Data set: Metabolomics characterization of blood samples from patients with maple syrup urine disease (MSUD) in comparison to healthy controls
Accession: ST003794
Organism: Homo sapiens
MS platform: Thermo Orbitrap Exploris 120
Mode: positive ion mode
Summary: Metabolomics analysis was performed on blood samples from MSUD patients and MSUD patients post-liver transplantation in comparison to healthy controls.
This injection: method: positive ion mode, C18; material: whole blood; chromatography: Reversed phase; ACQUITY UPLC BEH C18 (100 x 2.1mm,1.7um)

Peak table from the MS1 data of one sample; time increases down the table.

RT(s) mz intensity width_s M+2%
23 231.9704 8.5e5 2 -
23 274.0170 8.3e5 2 -
23 285.1534 7.9e5 25 -
24 129.0200 1.3e7 3 2
24 82.0142 1.1e7 3 18
24 218.9833 9.1e6 2 31
24 171.0663 8.8e6 3 10
24 73.5323 8.6e6 3 -
24 123.0404 8.3e6 3 13
24 129.0396 8.2e6 3 17
24 146.0297 6.9e6 3 15
24 152.0358 6.8e6 3 9
24 261.0300 6.7e6 2 28
24 88.0761 6.6e6 2 -
24 111.0097 6.0e6 2 -
24 142.0712 5.8e6 3 -
24 165.0606 4.9e6 3 13
24 188.0766 4.8e6 3 15
24 148.0508 4.5e6 3 -
24 106.0043 4.3e6 3 -
24 103.5608 4.0e6 3 -
24 284.0459 3.3e6 2 -
24 88.9906 3.0e6 2 -
24 87.9939 3.0e6 2 -
24 123.0138 3.0e6 3 -
24 200.9727 2.8e6 2 -
24 118.0350 2.5e6 2 -
24 169.0456 2.1e6 3 -
24 303.0770 2.0e6 2 -
24 91.5427 1.9e6 3 -
24 207.1074 1.9e6 3 -
24 119.0554 1.9e6 2 -
24 74.5311 1.6e6 3 -
24 142.0348 1.6e6 3 -
24 223.9885 1.6e6 2 -
24 211.0924 1.6e6 2 -
24 74.0327 1.5e6 2 -
24 117.0398 1.5e6 3 -
24 132.9981 1.3e6 3 -
24 187.0812 1.3e6 3 -
24 84.0670 1.3e6 9 -
24 160.0817 1.2e6 3 -
24 156.0139 1.2e6 3 -
24 230.1233 1.2e6 3 -
24 175.0449 1.2e6 2 -
24 115.0115 1.1e6 3 -
24 119.0190 1.1e6 2 -
24 141.0508 1.1e6 3 -
24 89.1077 1.0e6 3 -
24 149.9527 9.6e5 3 -
24 286.0432 8.7e5 2 -
24 161.0656 8.6e5 2 -
24 138.0272 8.6e5 3 -
24 85.0783 8.6e5 14 -
24 159.0500 8.4e5 2 -
24 231.1391 8.3e5 3 -
24 140.0555 8.2e5 3 -
24 241.9991 7.2e6 2 22
24 265.0150 1.4e6 2 -
24 285.0471 1.2e6 2 -
24 286.9580 1.1e6 2 -
25 204.9568 7.2e6 1 -
25 272.9439 7.0e6 1 -
25 215.0874 4.4e6 2 -
25 309.2031 1.9e6 5 -
25 133.0972 1.4e6 2 -
25 290.9153 1.0e6 2 -
25 191.0766 1.2e7 3 -
25 82.5376 1.1e7 1 -
25 169.0947 1.0e7 3 -
25 129.1387 6.2e6 2 -
25 239.1614 6.2e6 5 -
25 301.1406 5.1e6 7 -
25 288.9178 4.1e6 2 -
25 112.1123 3.6e6 2 -
25 446.8869 2.8e6 1 -
25 72.0813 2.5e6 4 -
25 356.9052 2.2e6 2 -
25 343.0249 2.1e6 1 -
25 362.9257 1.9e6 1 -
25 237.1458 1.7e6 5 -
25 217.0469 1.7e6 5 -
25 304.2605 1.6e6 10 -
25 185.1147 1.4e6 4 -
25 220.9306 1.4e6 2 -
25 167.1041 1.0e6 9 -
25 179.9905 9.8e5 3 -
25 275.0376 9.7e5 1 -
25 184.9695 8.6e5 1 -
25 358.9988 8.3e5 1 -
26 158.9640 1.2e7 2 -
26 316.8782 5.3e6 2 -
26 232.9172 3.7e6 1 -
26 310.9123 3.6e6 2 -
26 378.8997 3.3e6 1 -
26 218.1861 3.2e6 3 -
26 300.9043 2.9e6 1 -
26 326.8862 2.6e6 2 -
26 384.8655 2.3e6 1 -
26 394.8736 2.3e6 2 -
26 317.1144 2.2e6 4 -
26 294.9384 2.2e6 1 -
26 462.8608 2.1e6 1 -
26 400.8394 2.0e6 1 -
26 338.8601 2.0e6 1 -
26 270.8728 1.7e6 1 -
26 254.8990 1.7e6 1 -
26 161.1284 1.5e6 4 -
26 260.8970 1.5e6 2 -
26 350.9849 1.5e6 12 -
26 298.1870 1.5e6 3 -
26 335.0109 1.3e6 2 -
26 354.8338 1.2e6 1 -
26 255.1353 1.2e6 10 -
26 278.9224 9.1e5 1 -
26 410.8470 8.2e5 2 -
26 258.8991 9.6e6 2 -
26 106.9509 9.5e6 2 -
26 174.9380 8.0e6 2 -
26 207.0506 7.4e6 2 6
26 248.8911 5.9e6 2 -
26 264.8650 3.9e6 2 -
26 332.8520 3.5e6 2 -
26 274.8729 3.0e6 2 -
26 182.9020 2.7e6 3 -
26 300.8624 2.2e6 2 -
26 185.0688 2.0e6 4 -
26 223.0246 1.9e6 2 -
26 348.8259 1.6e6 1 -
26 316.8363 1.5e6 2 -
26 186.9119 1.3e6 1 -
26 284.8885 1.2e6 1 -
26 192.9100 1.0e6 2 -
26 280.8388 1.0e6 1 -
26 322.8441 8.8e5 2 -
26 342.8603 8.8e5 2 -
26 294.8961 8.6e5 1 -
26 232.8965 1.3e7 2 -
26 219.0827 1.2e7 2 -
26 235.0566 9.2e6 2 -
26 80.9484 8.7e6 1 -
26 248.8704 8.2e6 2 -
26 190.9119 6.5e6 2 -
26 216.9226 5.9e6 2 -
26 264.8442 4.9e6 2 -
26 200.0406 4.2e6 2 -
26 234.8936 3.9e6 2 -
26 216.0145 3.6e6 2 -
26 198.8759 3.5e6 3 -
26 250.8677 3.5e6 2 -
26 238.8623 3.3e6 2 -
26 124.9228 3.0e6 3 -
26 266.8416 2.7e6 2 -
26 322.8234 2.5e6 2 -
26 306.8495 2.4e6 2 -
26 83.0472 2.3e6 9 -
26 79.9902 1.8e6 4 -
26 218.9196 1.8e6 2 -
26 368.8706 1.7e6 2 -
26 251.0305 1.7e6 2 -
26 300.8835 1.5e6 2 -
26 202.8858 1.4e6 1 -
26 316.8574 1.4e6 2 -
26 390.8107 1.4e6 2 -
26 324.8207 1.4e6 2 -
26 384.8445 1.3e6 2 -
26 442.8032 1.3e6 2 -
26 183.1103 1.2e6 1 -
26 338.7972 1.1e6 2 -
26 231.9883 1.1e6 2 -
26 206.8858 1.1e6 2 -
26 290.8755 1.0e6 2 -
26 244.8704 9.8e5 2 -
26 308.8467 8.9e5 2 -
26 344.8052 8.5e5 2 -
26 108.9490 8.0e5 2 -
26 406.7848 7.9e5 2 -
27 213.0747 9.6e6 2 -
27 274.0422 7.2e6 2 -
27 296.0242 7.1e6 2 -
27 98.9191 6.9e6 3 -
27 212.8517 6.6e6 2 -
27 168.9636 6.6e6 2 -
27 311.9980 5.3e6 2 -
27 189.1596 4.1e6 2 -
27 150.0137 4.1e6 3 -
27 222.8676 2.9e6 2 -
27 254.8362 2.8e6 2 -
27 238.8416 2.8e6 2 -
27 254.8154 2.7e6 2 -
27 116.8911 2.7e6 2 -
27 348.0788 2.4e6 1 -
27 240.8386 2.3e6 2 -
27 290.0161 2.3e6 2 -
27 224.8647 2.0e6 2 -
27 214.8498 1.7e6 3 -
27 256.8335 1.7e6 2 -
27 120.0034 1.6e6 2 -
27 312.7945 1.6e6 2 -
27 223.9460 1.6e6 3 -
27 135.9772 1.5e6 2 -
27 314.7917 1.3e6 3 -
27 222.8883 1.3e6 2 -
27 290.8549 1.3e6 2 -
27 239.9199 1.2e6 2 -
27 240.8595 1.2e6 2 -
27 148.9352 1.2e6 2 -
27 270.8100 1.1e6 2 -
27 207.9721 1.0e6 3 -
27 358.8209 9.5e5 6 -
27 206.8937 9.5e5 2 -
27 330.7660 7.9e5 3 -
27 151.9503 7.8e5 4 -
27 171.1491 1.1e7 2 -
27 245.2333 8.3e6 2 -
27 192.9985 6.8e6 3 -
27 178.0586 4.6e6 3 -
27 219.0264 4.4e6 5 -
27 285.9954 4.3e6 2 -
27 165.9876 4.1e6 2 -
27 100.0761 4.0e6 2 -
27 259.9848 3.8e6 3 -
27 82.9454 3.7e6 3 -
27 221.0184 3.2e6 3 -
27 317.9432 3.0e6 2 -
27 303.9663 3.0e6 2 -
27 184.9376 2.8e6 2 -
27 208.9724 2.3e6 3 -
27 134.0189 2.2e6 3 -
27 210.1576 1.9e6 2 -
27 181.9616 1.7e6 2 -
27 200.9115 1.5e6 2 -
27 170.8542 1.4e6 2 -
27 296.8207 1.4e6 3 -
27 149.9927 1.3e6 3 -
27 319.9402 1.2e6 2 -
27 287.9924 1.2e6 4 -
27 222.9880 1.2e6 3 -
27 172.8515 1.2e6 4 -
27 276.0004 1.1e6 3 -
27 246.1811 1.1e6 3 -
27 298.8177 1.1e6 2 -
27 328.7685 9.7e5 3 -
27 290.8127 8.8e5 8 -
27 215.9645 8.0e5 2 -
28 264.0135 5.8e6 3 -
28 301.9693 5.5e6 3 -
28 146.9817 5.0e6 3 -
28 191.0401 4.3e6 3 -
28 207.0141 4.2e6 3 -
28 194.0326 3.6e6 3 -
28 347.9954 3.4e6 3 -
28 358.1840 3.3e6 2 -
28 128.0319 2.0e6 4 -
28 281.9845 1.9e6 3 -
28 266.0106 1.9e6 3 -
28 389.1202 1.8e6 3 -
28 193.9825 1.6e6 4 -
28 201.9641 1.5e6 9 -
28 421.9278 1.3e6 3 -
28 372.7502 1.1e6 3 -
28 354.0240 1.0e6 2 -
28 405.9536 8.9e5 2 -
28 195.9772 8.7e5 3 -
28 312.9568 8.0e5 3 -
28 185.0322 1.1e7 2 -
28 169.0582 1.1e7 3 -
28 155.0426 1.1e7 4 -
28 110.0715 8.1e6 7 -
28 243.1831 7.6e6 2 -
28 171.0165 7.5e6 4 -
28 142.0474 5.6e6 3 -
28 367.1386 4.1e6 2 -
28 363.9691 3.8e6 3 -
28 164.0293 2.8e6 3 -
28 180.0033 2.8e6 3 -
28 124.9999 2.6e6 3 -
28 158.0923 2.3e6 2 -
28 178.0085 2.2e6 3 -
28 238.0446 1.8e6 3 -
28 379.9430 1.6e6 8 -
28 132.0656 1.6e6 1 -
28 179.9822 1.2e6 9 -
28 190.0820 1.1e6 2 -
28 158.0213 1.1e6 2 -
28 163.0712 1.1e6 2 -
28 260.0269 1.0e6 3 -
28 212.0640 9.7e5 2 -
28 254.0188 9.7e5 3 -
28 287.9383 9.4e5 6 -
29 102.0553 1.1e7 2 -
29 203.0524 8.7e6 9 -
29 174.8958 7.0e6 10 -
29 189.1344 6.1e6 2 -
29 186.0162 5.5e6 2 -
29 341.9874 5.4e6 3 -
29 192.0241 5.2e6 3 -
29 207.9981 4.1e6 3 -
29 221.1857 3.6e6 2 -
29 349.9383 2.0e6 2 -
29 229.9800 1.9e6 2 -
29 219.0472 1.9e6 2 -
29 461.9462 1.8e6 2 -
29 120.9663 1.7e6 3 -
29 365.9122 1.6e6 2 -
29 327.9564 1.5e6 3 -
29 445.9719 1.4e6 2 -
29 152.0318 1.4e6 3 -
29 123.5944 1.3e6 4 -
29 242.0533 1.3e6 2 -
29 357.9612 1.3e6 5 -
29 290.1453 1.2e6 2 -
29 204.0979 1.2e6 3 -
29 338.0500 1.2e6 3 -
29 245.9538 1.2e6 3 -
29 248.0874 1.1e6 2 -
29 223.9719 1.1e6 2 -
29 400.0500 1.1e6 2 -
29 205.0681 1.1e6 2 -
29 375.0896 1.0e6 2 -
29 187.0304 9.4e5 4 -
29 119.0854 9.1e5 2 -
29 336.9690 8.1e5 9 -
29 398.8387 8.0e5 2 -
29 134.0641 7.9e5 3 -
29 365.1048 8.6e6 3 -
29 381.0787 8.4e6 3 -
29 236.0406 4.6e6 2 -
29 220.0667 4.4e6 2 -
29 250.0931 2.9e6 2 -
29 113.0712 2.3e6 2 -
29 249.0368 2.3e6 3 -
29 298.0962 2.0e6 2 -
29 76.0221 1.2e6 9 -
29 252.0144 1.1e6 2 -
29 163.0752 8.1e5 2 -
29 332.0946 5.1e6 2 -
29 511.0958 4.8e6 2 -
29 137.0709 4.1e6 2 -
29 177.0868 2.8e6 2 -
29 260.1965 2.5e6 4 -
29 233.0629 2.3e6 2 -
29 346.0405 2.1e6 2 -
29 489.1133 2.0e6 3 -
29 527.0698 1.5e6 2 -
29 262.1031 1.4e6 2 -
29 383.9964 1.3e6 3 -
29 690.0074 8.3e5 2 -
30 173.0420 7.0e6 3 -
30 170.0326 5.4e6 2 -
30 265.1114 3.7e6 3 -
30 154.0586 3.2e6 2 -
30 431.2352 2.9e6 3 -
30 114.0665 2.9e6 2 -
30 189.0159 2.4e6 2 -
30 354.0766 1.9e6 2 -
30 144.1257 1.8e6 4 -
30 533.0776 1.6e6 2 -
30 235.0922 1.5e6 2 -
30 244.1654 1.3e6 2 -
30 374.2140 1.1e6 4 -
30 284.0849 1.0e6 3 -
30 199.0688 8.8e5 3 -
30 154.0264 5.6e6 2 -
30 160.0344 4.4e6 2 -
30 115.0368 4.1e6 4 -
30 260.1713 3.3e6 2 -
30 351.0682 3.2e6 2 -
30 244.0789 2.7e6 2 -
30 488.2565 2.4e6 3 -
30 335.0942 2.3e6 2 -
30 260.0527 2.3e6 2 -
30 317.1928 2.3e6 2 -
30 133.0739 2.1e6 2 -
30 205.0818 2.1e6 2 -
30 369.2492 2.0e6 2 -
30 161.0920 1.8e6 2 -
30 244.6322 1.5e6 2 -
30 136.0482 1.5e6 2 -
30 117.0679 1.5e6 2 -
30 105.0036 1.3e6 4 -
30 134.1176 1.3e6 2 -
30 263.0871 1.1e6 4 -
30 158.1287 9.6e5 2 -
30 288.2275 9.0e5 2 -
30 357.2487 8.0e5 2 -
31 160.1331 9.5e6 2 -
31 134.0270 6.0e6 2 -
31 224.1278 5.2e6 2 -
31 370.0511 4.7e6 3 -
31 187.1076 2.6e6 3 -
31 347.0244 2.5e6 2 -
31 386.0463 2.5e6 2 -
31 144.1018 2.4e6 7 -
31 364.0643 2.3e6 2 -
31 369.0062 2.2e6 2 -
31 386.0249 2.1e6 2 -
31 384.9800 2.0e6 2 -
31 686.0967 1.8e6 2 -
31 217.1656 1.5e6 2 -
